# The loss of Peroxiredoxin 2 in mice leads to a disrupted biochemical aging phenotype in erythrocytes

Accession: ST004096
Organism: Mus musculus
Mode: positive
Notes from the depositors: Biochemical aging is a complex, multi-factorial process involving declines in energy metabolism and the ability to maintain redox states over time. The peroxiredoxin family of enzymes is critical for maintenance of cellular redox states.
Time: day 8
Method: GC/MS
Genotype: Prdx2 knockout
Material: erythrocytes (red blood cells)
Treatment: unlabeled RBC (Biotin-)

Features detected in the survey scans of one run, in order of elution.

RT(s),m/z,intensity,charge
181,197.6,1.3e5,-
181,205.5,7.2e4,-
182,265.0,6.8e4,-
182,204.1,1.5e5,-
182,280.6,8.9e4,-
182,215.3,6.3e4,-
183,203.8,3.1e5,-
183,216.1,2.3e5,-
183,213.2,1.6e5,-
184,96.3,8.2e4,-
184,283.1,6.2e4,-
186,104.4,6.6e4,-
186,66.1,2.7e5,-
186,166.1,2.1e5,-
186,159.2,2.4e5,-
186,127.9,1.5e5,-
186,142.1,1.3e5,-
186,241.3,1.2e5,-
186,280.6,9.5e4,-
186,90.3,6.6e4,-
187,68.6,1.4e5,-
187,185.3,1.1e5,-
188,206.2,9.7e4,-
188,184.6,6.8e4,-
188,152.1,1.7e5,-
188,256.9,1.4e5,-
188,103.3,1.0e5,-
188,150.2,2.4e5,-
188,170.0,1.2e5,-
188,82.2,7.0e4,-
188,241.7,1.5e5,-
189,161.2,6.8e4,-
189,280.6,1.0e5,-
190,209.1,1.1e5,-
190,169.5,7.4e4,-
190,267.2,6.6e4,-
190,133.1,3.0e5,-
190,130.6,2.8e5,-
190,115.1,2.5e5,-
190,67.0,1.7e5,-
190,138.9,1.6e5,-
190,122.9,8.7e4,-
190,52.1,2.8e5,-
190,150.2,1.8e5,-
190,95.1,1.7e5,-
190,92.1,1.5e5,-
190,103.0,1.4e5,-
190,119.1,1.3e5,-
190,51.1,1.3e5,-
190,65.0,1.1e5,-
190,136.1,1.0e5,-
190,107.0,9.2e4,-
190,121.0,7.1e4,-
190,118.1,7.1e4,-
190,179.8,6.5e4,-
190,143.8,6.3e4,-
191,98.2,1.5e5,-
191,53.0,1.1e5,-
191,144.3,6.9e4,-
191,89.2,6.5e4,-
193,280.8,1.4e5,-
193,68.4,7.6e4,-
193,96.4,7.3e4,-
193,194.5,8.5e4,-
194,95.9,1.0e5,-
194,135.1,7.4e4,-
194,132.6,8.7e4,-
194,50.4,6.1e4,-
195,146.0,1.3e5,-
195,93.1,6.8e4,-
196,150.0,7.4e4,-
196,130.2,6.7e4,-
196,101.1,8.7e4,-
196,133.4,8.0e4,-
196,206.0,8.8e4,-
196,51.1,7.8e4,-
197,117.1,2.9e5,-
197,99.5,1.1e5,-
197,68.3,1.0e5,-
197,127.8,8.8e4,-
197,158.2,8.4e4,-
197,145.1,1.7e5,-
197,115.1,1.3e5,-
197,116.2,1.3e5,-
197,88.1,1.0e5,-
198,204.2,1.4e5,-
198,114.1,6.9e4,-
198,50.4,6.4e4,-
198,89.0,3.1e5,-
198,130.6,8.1e4,-
198,90.2,6.6e4,-
198,241.8,9.7e4,-
198,205.2,8.5e4,-
198,282.2,9.5e4,-
199,66.0,8.5e4,-
200,242.2,6.4e4,-
200,104.1,1.1e5,-
201,98.9,1.5e5,-
201,170.2,1.2e5,-
201,187.5,2.7e5,-
201,85.9,1.6e5,-
201,96.0,1.1e5,-
201,186.7,8.3e4,-
202,52.1,2.4e5,-
202,189.2,2.4e5,-
202,133.0,2.0e5,-
202,132.0,1.3e5,-
202,112.9,1.2e5,-
202,144.7,2.3e5,-
202,113.3,1.7e5,-
202,101.8,7.3e4,-
202,53.1,6.5e4,-
202,130.6,1.7e5,-
202,119.2,8.8e4,-
202,79.1,7.6e4,-
203,51.1,8.1e4,-
203,193.7,1.1e5,-
203,132.9,1.0e5,-
203,283.1,6.3e4,-
204,129.4,1.8e5,-
204,156.5,1.7e5,-
204,132.1,1.4e5,-
204,190.9,1.3e5,-
204,155.8,1.1e5,-
204,67.0,1.0e5,-
204,141.2,6.9e4,-
204,237.0,6.8e4,-
204,126.0,6.7e4,-
204,89.0,6.3e4,-
204,114.3,2.6e5,-
204,99.2,2.3e5,-
204,53.0,1.5e5,-
204,128.1,1.2e5,-
204,98.3,1.0e5,-
204,88.5,9.4e4,-
204,155.3,8.8e4,-
204,140.0,8.8e4,-
204,62.0,7.8e4,-
204,265.2,6.4e4,-
204,88.0,9.6e4,-
204,63.1,8.3e4,-
205,267.2,1.5e5,1
206,83.8,9.0e4,-
206,65.8,8.1e4,-
206,145.7,7.4e4,-
206,129.1,3.1e5,-
206,98.2,9.6e4,-
206,172.6,9.6e4,-
206,128.2,1.3e5,-
206,186.4,6.1e4,-
207,114.2,6.5e4,-
208,104.9,6.6e4,-
208,206.3,1.4e5,-
208,84.8,9.2e4,-
209,80.8,7.3e4,-
209,50.4,6.1e4,-
209,132.1,2.8e5,-
209,79.8,2.5e5,-
209,118.1,1.7e5,-
209,127.9,9.2e4,-
209,178.1,8.2e4,1
209,169.2,8.1e4,-
209,83.0,7.7e4,-
209,119.1,7.6e4,-
209,103.1,2.3e5,-
209,169.7,1.8e5,-
209,187.3,1.2e5,-
209,97.1,1.0e5,-
209,160.2,6.7e4,-
209,95.0,6.4e4,-
210,129.0,1.5e5,-
210,237.3,7.8e4,-
210,280.4,6.6e4,-
210,53.1,1.4e5,-
210,52.1,1.0e5,-
210,110.9,9.2e4,-
210,193.6,7.9e4,-
211,111.4,2.2e5,-
211,68.1,2.2e5,-
211,51.1,7.8e4,-
211,162.3,1.5e5,-
211,133.0,1.1e5,-
211,96.2,7.3e4,-
211,178.2,2.8e5,1
211,161.8,2.4e5,-
211,177.1,1.1e5,-
211,149.4,8.6e4,-
211,65.8,7.6e4,-
212,151.1,2.9e5,1
212,67.0,7.4e4,-
212,185.6,1.3e5,-
212,155.1,2.5e5,-
212,186.2,1.7e5,-
212,169.1,1.3e5,-
212,79.0,1.2e5,-
212,63.1,1.1e5,-
213,283.0,7.7e4,-
213,68.1,3.1e5,-
213,126.2,1.5e5,-
213,67.2,1.3e5,-
213,81.1,1.3e5,-
213,117.1,1.2e5,-
213,205.9,9.3e4,-
213,154.1,8.0e4,-
213,93.1,7.3e4,-
213,129.2,2.5e5,-
213,53.1,2.0e5,-
213,97.2,1.9e5,-
213,83.0,1.7e5,-
213,88.1,1.4e5,-
213,95.9,1.2e5,-
213,206.5,1.8e5,-
213,82.0,1.2e5,-
213,139.9,1.1e5,-
215,280.7,1.1e5,-
215,282.2,1.2e5,-
215,221.2,1.0e5,-
215,188.9,8.0e4,-
216,60.2,6.1e4,-
216,66.3,9.8e4,-
216,67.1,6.4e4,-
217,50.8,6.7e4,-
217,120.1,2.0e5,-
217,119.4,9.8e4,-
217,205.4,6.2e4,-
217,91.1,7.4e4,-
217,205.0,7.2e4,-
218,105.1,2.5e5,1
218,206.5,1.7e5,-
218,62.9,8.9e4,-
218,117.0,8.1e4,-
218,78.3,7.8e4,-
218,84.2,6.8e4,-
218,115.1,7.6e4,-
218,145.1,1.5e5,-
219,187.6,1.2e5,-
219,85.2,8.3e4,-
219,265.1,7.0e4,-
219,51.2,6.6e4,-
219,54.1,6.1e4,-
219,148.4,6.2e4,-
219,70.1,2.8e5,-
219,57.1,2.6e5,-
220,56.1,2.6e5,-
220,128.2,1.6e5,-
220,157.5,1.4e5,-
220,101.1,8.2e4,-
220,114.2,6.8e4,-
220,100.1,2.5e5,-
220,173.2,2.4e5,1
220,98.1,1.5e5,-
220,127.5,7.5e4,-
220,156.4,7.3e4,-
220,172.1,7.1e4,-
220,85.8,2.8e5,-
220,102.1,1.4e5,-
220,115.5,1.2e5,-
221,96.0,9.5e4,-
221,204.5,1.5e5,-
221,278.7,1.4e5,-
221,177.1,2.5e5,1
221,119.1,2.2e5,-
221,179.1,1.9e5,1
221,252.1,1.8e5,1
221,105.1,1.8e5,-
221,276.9,1.8e5,-
221,203.0,1.7e5,-
221,125.3,1.7e5,-
221,278.4,1.7e5,-
221,285.2,1.6e5,1
221,118.2,1.2e5,-
221,248.1,1.0e5,-
221,235.9,9.7e4,-
221,162.9,9.6e4,-
221,112.0,8.8e4,-
221,247.0,8.1e4,-
221,235.1,8.0e4,-
221,210.2,7.9e4,-
221,276.1,7.4e4,-
221,90.9,6.5e4,-
222,209.2,1.5e5,-
222,132.1,2.7e5,-
222,261.8,2.7e5,-
222,190.2,2.4e5,-
222,117.1,1.5e5,-
222,83.1,1.2e5,-
222,224.9,7.9e4,-
222,101.1,6.4e4,-
223,206.2,3.0e5,-
223,134.0,2.7e5,-
223,115.1,2.6e5,-
223,174.1,2.5e5,-
223,146.1,1.8e5,-
223,71.0,1.8e5,-
223,103.0,1.7e5,-
223,95.1,1.4e5,-
223,145.2,1.3e5,-
223,173.3,1.1e5,-
223,116.1,9.6e4,-
223,84.1,8.7e4,-
223,135.1,7.1e4,-
223,203.9,9.4e4,-
223,70.1,9.5e4,-
223,79.3,6.2e4,-
223,66.0,8.2e4,-
224,86.0,8.2e4,-
225,96.0,1.2e5,-
225,187.2,7.1e4,-
225,130.7,6.7e4,-
226,70.0,7.1e4,-
226,105.0,1.3e5,1
226,105.4,8.8e4,-
227,187.8,2.4e5,-
228,145.9,8.5e4,-
229,149.1,8.5e4,-
229,189.1,9.5e4,-
229,117.1,9.2e4,-
229,116.1,1.2e5,-
230,95.2,7.5e4,-
230,96.5,7.3e4,-
230,280.4,9.1e4,-
230,50.9,8.5e4,-
230,249.0,6.7e4,-
231,206.3,1.6e5,-
231,209.1,1.2e5,1
231,156.3,6.5e4,-
231,142.6,7.9e4,-
232,132.8,8.1e4,-
232,84.1,1.2e5,-
232,169.2,1.4e5,-
232,131.1,8.8e4,-
232,126.2,2.6e5,-
232,70.0,1.7e5,-
232,78.1,1.4e5,-
232,193.1,1.4e5,-
232,55.2,1.3e5,-
232,198.3,1.2e5,1
232,68.4,8.3e4,-
233,85.1,1.8e5,-
233,114.3,1.2e5,-
233,249.2,9.1e4,1
233,51.0,6.3e4,-
233,113.9,9.2e4,-
233,54.2,8.2e4,-
233,205.6,7.0e4,-
233,71.3,1.9e5,-
234,206.5,1.2e5,-
234,120.1,3.0e5,1
234,105.0,3.1e5,1
234,119.0,6.7e4,-
235,83.8,6.9e4,-
235,205.7,9.3e4,-
236,96.1,1.1e5,-
236,190.2,8.7e4,-
236,144.2,8.6e4,-
236,84.1,6.6e4,-
237,156.2,1.1e5,-
237,131.1,7.9e4,-
237,85.2,7.2e4,-
237,130.1,9.0e4,-
237,95.8,8.4e4,-
237,143.1,6.1e4,-
238,190.8,1.1e5,-
238,187.7,1.2e5,-
238,205.8,6.2e4,-
238,282.1,8.5e4,-
238,283.2,6.5e4,-
239,66.2,7.5e4,-
239,146.0,6.1e4,-
239,71.3,1.2e5,-
240,133.0,9.9e4,-
240,54.1,7.6e4,-
240,84.0,6.9e4,-
241,119.9,1.1e5,-
242,68.2,7.6e4,-
242,265.2,6.1e4,-
242,96.1,6.7e4,-
243,146.6,1.5e5,-
243,52.1,6.3e4,-
243,248.0,1.2e5,-
243,187.5,6.8e4,-
244,87.2,8.7e4,-
244,135.4,6.9e4,-
244,261.4,1.9e5,-
244,171.9,7.2e4,-
245,76.1,3.1e5,-
245,261.2,3.0e5,-
245,71.2,2.7e5,-
245,224.1,2.6e5,-
245,132.1,2.6e5,-
245,176.1,2.5e5,-
245,115.1,2.1e5,-
245,117.0,2.1e5,-
245,189.1,2.0e5,-
245,222.2,1.8e5,-
245,205.1,1.7e5,-
245,316.1,1.7e5,1
245,265.1,1.7e5,-
245,223.2,1.6e5,-
245,137.1,1.5e5,-
